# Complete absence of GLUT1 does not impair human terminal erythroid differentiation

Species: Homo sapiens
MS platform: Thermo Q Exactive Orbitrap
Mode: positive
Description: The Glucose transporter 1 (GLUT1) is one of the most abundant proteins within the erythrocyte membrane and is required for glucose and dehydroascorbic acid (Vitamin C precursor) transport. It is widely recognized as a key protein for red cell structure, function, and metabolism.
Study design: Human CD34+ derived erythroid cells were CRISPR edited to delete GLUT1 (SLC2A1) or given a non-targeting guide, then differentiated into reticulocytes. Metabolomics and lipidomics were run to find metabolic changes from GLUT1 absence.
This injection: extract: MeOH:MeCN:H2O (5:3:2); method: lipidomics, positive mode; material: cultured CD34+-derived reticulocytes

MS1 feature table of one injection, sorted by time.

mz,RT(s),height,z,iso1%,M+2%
261.1485,276,2.6e4,-,-,-
265.2162,276,2.6e4,-,-,-
254.1387,276,2.5e4,-,-,-
236.1645,276,2.3e4,-,-,-
193.0065,278,1.5e5,-,-,-
163.0753,278,8.2e4,-,-,-
208.1180,278,7.6e4,-,-,-
153.0910,278,7.6e4,-,-,-
213.1122,278,4.6e4,-,-,-
139.1118,278,4.5e4,-,-,-
241.1434,278,4.5e4,-,-,-
374.2173,278,3.5e4,-,-,-
224.1281,278,3.5e4,-,-,-
332.1702,278,3.3e4,-,-,-
271.1903,278,3.2e4,-,-,-
394.2434,278,3.1e4,-,-,-
366.9755,278,3.1e4,-,-,-
309.1696,278,2.9e4,-,-,-
293.2109,278,2.8e4,-,-,-
213.1596,278,2.5e4,-,-,-
191.1430,278,2.5e4,-,-,-
149.1325,278,2.4e4,-,-,-
762.4568,278,2.3e4,-,-,-
493.4080,278,2.3e4,-,-,-
420.3188,279,4.7e4,-,-,-
498.2496,279,2.3e4,-,-,-
642.3422,280,8.7e4,-,-,-
265.1434,280,7.5e4,-,-,-
197.1173,280,5.8e4,-,-,-
248.0503,280,5.1e4,-,-,-
436.3415,280,5.0e4,-,-,-
283.1540,280,4.9e4,-,-,-
207.1381,280,3.7e4,-,-,-
570.4565,280,2.6e4,-,-,-
204.0197,282,1.4e5,-,-,-
334.1860,282,8.5e4,-,-,-
227.1278,282,7.6e4,-,-,-
211.1329,282,7.5e4,-,-,-
171.1016,282,7.4e4,-,-,-
182.1904,282,4.4e4,-,-,-
181.0860,282,4.3e4,-,-,-
230.1394,282,3.5e4,-,-,-
198.1125,282,2.9e4,-,-,-
273.1332,282,2.7e4,-,-,-
504.0848,282,2.7e4,-,-,-
153.0546,282,2.5e4,-,-,-
512.4151,282,2.4e4,-,-,-
151.0966,282,2.4e4,-,-,-
376.1866,282,2.4e4,-,-,-
309.2269,282,2.3e4,-,-,-
325.2009,283,4.9e4,-,-,-
257.2110,283,2.9e4,-,-,-
193.0860,283,2.7e4,-,-,-
721.4134,283,2.3e4,-,-,-
469.0923,284,7.8e4,-,-,-
678.3632,284,6.8e4,1,44,-
225.2091,286,1.8e5,-,-,-
211.1935,286,1.3e5,-,-,-
256.1841,286,8.9e4,-,-,-
470.0902,286,5.9e4,-,-,-
227.2062,286,5.6e4,-,-,-
471.0884,286,5.2e4,-,-,-
343.2955,286,4.5e4,-,-,-
304.2999,286,4.4e4,-,-,-
277.2849,286,4.3e4,-,-,-
213.1906,286,4.3e4,-,-,-
451.1192,286,4.0e4,-,-,-
326.3780,286,3.4e4,-,-,-
752.4004,286,3.3e4,-,-,-
164.0919,286,2.8e4,-,-,-
236.0725,287,1.6e5,-,-,-
206.9921,287,1.4e5,-,-,-
263.1602,287,1.4e5,-,-,-
279.1481,287,1.3e5,-,-,-
217.1113,287,1.1e5,-,-,-
180.1019,287,1.0e5,-,-,-
216.9814,287,1.0e5,-,-,-
226.0229,287,9.9e4,-,-,-
208.9909,287,9.5e4,-,-,-
236.0122,287,7.7e4,-,-,-
263.0917,287,6.5e4,-,-,-
279.1846,287,6.1e4,-,-,-
175.9547,287,6.0e4,-,-,-
176.9831,287,4.2e4,-,-,-
180.0453,288,1.8e5,-,-,-
260.1172,288,1.8e5,-,-,-
181.0282,288,1.7e5,-,-,-
216.0531,288,1.7e5,-,-,-
244.1395,288,1.5e5,-,-,-
158.9725,288,1.5e5,-,-,-
221.2224,288,1.5e5,-,-,-
160.0066,288,1.4e5,-,-,-
217.0118,288,1.2e5,-,-,-
219.1269,288,1.1e5,-,-,-
142.9912,288,1.1e5,-,-,-
237.0633,288,1.0e5,-,-,-
157.9910,288,9.3e4,-,-,-
216.0168,288,9.3e4,-,-,-
175.9853,288,9.1e4,-,-,-
179.0478,288,8.9e4,-,-,-
184.0178,288,8.9e4,-,-,-
211.0124,288,8.5e4,-,-,-
260.1540,288,8.3e4,-,-,-
215.9835,288,8.1e4,-,-,-
205.1106,288,7.1e4,-,-,-
368.4253,288,7.0e4,-,-,-
136.1121,288,6.8e4,-,-,-
174.9569,288,6.4e4,-,-,-
172.9757,288,6.3e4,-,-,-
150.1278,288,6.3e4,-,-,-
236.0426,288,6.0e4,-,-,-
241.0861,288,5.6e4,-,-,-
175.0643,288,5.6e4,-,-,-
144.9833,288,3.2e4,-,-,-
202.9942,289,1.6e5,-,-,-
239.9777,289,1.3e5,-,-,-
143.9810,289,1.1e5,-,-,-
159.9701,289,1.1e5,-,-,-
365.1056,289,9.1e4,-,-,-
176.9967,289,9.0e4,-,-,-
380.1830,289,8.1e4,-,-,-
398.1937,289,5.7e4,-,-,-
616.1766,289,3.9e4,-,-,-
127.1231,289,3.6e4,-,-,-
201.9754,289,3.3e4,-,-,-
129.1388,291,1.7e5,-,-,-
279.2543,291,1.5e5,-,-,-
280.9542,291,9.9e4,-,-,-
760.5845,291,9.6e4,-,-,-
231.2180,291,7.6e4,-,-,-
758.5694,291,6.2e4,-,-,-
782.5690,291,5.9e4,-,-,-
142.9386,291,4.8e4,-,-,-
362.9571,291,3.8e4,-,-,-
164.9206,292,1.6e5,-,-,-
226.9880,292,5.4e4,-,-,-
235.1649,292,5.2e4,-,-,-
335.1256,292,2.3e4,-,-,-
475.3017,292,2.2e4,-,-,-
377.2286,292,1.9e4,-,-,-
473.2849,293,2.4e4,-,-,-
